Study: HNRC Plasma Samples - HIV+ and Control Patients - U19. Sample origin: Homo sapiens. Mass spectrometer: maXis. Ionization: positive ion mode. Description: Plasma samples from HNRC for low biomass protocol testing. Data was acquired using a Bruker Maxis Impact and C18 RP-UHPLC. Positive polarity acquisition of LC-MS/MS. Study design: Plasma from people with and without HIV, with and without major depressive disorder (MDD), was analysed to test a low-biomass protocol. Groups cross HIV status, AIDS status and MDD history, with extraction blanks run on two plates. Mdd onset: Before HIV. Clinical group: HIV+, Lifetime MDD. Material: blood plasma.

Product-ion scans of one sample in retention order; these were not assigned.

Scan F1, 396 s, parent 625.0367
622.029:100 623.032:19 540.006:12 477.989:5 558.016:4 455.989:3 393.970:3 475.994:2

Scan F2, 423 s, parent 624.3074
622.029:100 540.007:14 624.306:8 477.990:5 558.019:4 475.995:3 393.971:3 455.988:3 413.977:2 331.954:2

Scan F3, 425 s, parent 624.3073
622.029:100 540.006:12 477.989:5 558.017:4 393.972:3 455.988:3 475.995:2 624.308:2

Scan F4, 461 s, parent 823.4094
823.408:100 80.947:1

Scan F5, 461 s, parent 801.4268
201.113:100 129.054:53 183.101:52 401.218:32 255.162:26 329.164:19 383.203:15 111.043:14 202.117:10 130.058:10

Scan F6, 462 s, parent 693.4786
693.476:100 622.023:5

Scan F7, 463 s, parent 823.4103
823.408:100 80.947:3 724.518:3

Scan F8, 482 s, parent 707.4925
707.492:100 707.394:3

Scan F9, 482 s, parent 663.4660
663.466:100 622.030:1

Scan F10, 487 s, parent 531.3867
531.387:100 463.222:1

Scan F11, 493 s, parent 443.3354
443.336:100 441.242:9 261.127:6 243.012:4

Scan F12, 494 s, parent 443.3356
443.335:100 441.236:9 151.149:5

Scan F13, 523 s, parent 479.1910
349.212:100 421.235:74 350.216:21 422.241:14 477.359:9 237.111:6 299.057:6 225.166:5

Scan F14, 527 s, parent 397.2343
325.211:100 397.232:44 326.215:21 115.964:5

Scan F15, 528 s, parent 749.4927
397.232:100 398.238:29 325.212:10 326.221:6 746.058:5 399.227:5

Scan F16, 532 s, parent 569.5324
569.533:100 551.516:9 317.251:7 513.286:6 397.236:5 552.524:5 99.065:5 295.287:5 566.619:3 331.302:3

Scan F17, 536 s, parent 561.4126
559.132:100 561.413:27 559.403:6 283.188:3 184.890:3 339.238:2 337.237:2

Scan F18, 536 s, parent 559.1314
559.130:100 357.068:8 223.063:6 225.056:5 227.040:4 287.007:4 355.067:3 300.063:3 299.062:3 285.008:3

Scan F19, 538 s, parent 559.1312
559.133:100 357.070:20 301.061:7 223.065:5 557.385:5 302.056:5 355.070:4 423.252:4 224.065:4 225.044:4

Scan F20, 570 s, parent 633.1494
633.148:100 357.068:13 356.072:8 355.068:5 223.065:5 301.059:5 285.011:4 225.057:4 287.006:3 224.064:3

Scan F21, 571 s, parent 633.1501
633.150:100 357.070:14 223.064:8 355.072:8 356.073:6 299.065:6 285.010:4 225.057:4 300.062:4 287.012:4

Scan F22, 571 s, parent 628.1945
355.070:100 299.063:47 223.063:44 285.011:41 356.071:32 225.043:27 359.027:20 357.068:19 371.100:15 281.053:13

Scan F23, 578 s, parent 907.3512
907.350:100 769.312:1

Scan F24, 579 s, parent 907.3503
907.350:100 342.765:5

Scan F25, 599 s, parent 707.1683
707.168:100 357.067:11 355.070:8 356.068:6 359.027:5 223.066:5 361.026:5 301.061:4 373.098:4 225.060:4

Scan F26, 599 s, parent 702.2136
355.071:100 299.063:44 223.064:42 359.028:38 356.072:35 371.101:27 285.010:26 429.089:22 357.069:18 281.052:16

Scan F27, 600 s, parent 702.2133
355.071:100 359.029:45 299.062:39 223.064:38 356.072:33 371.102:24 285.011:23 429.090:19 357.067:18 300.062:15

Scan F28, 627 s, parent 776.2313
355.071:100 299.063:41 371.102:38 359.030:33 223.064:31 356.071:28 285.011:19 357.070:19 429.090:17 281.052:17

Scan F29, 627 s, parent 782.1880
782.189:100 357.067:12 356.068:7 355.069:6 358.070:6 361.023:5 299.063:5 371.104:4 301.061:4 300.062:4

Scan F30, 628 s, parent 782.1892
782.191:100 357.071:8 299.062:8 223.065:7 301.062:7 355.071:6 358.069:6 356.070:6 285.010:6 359.029:4
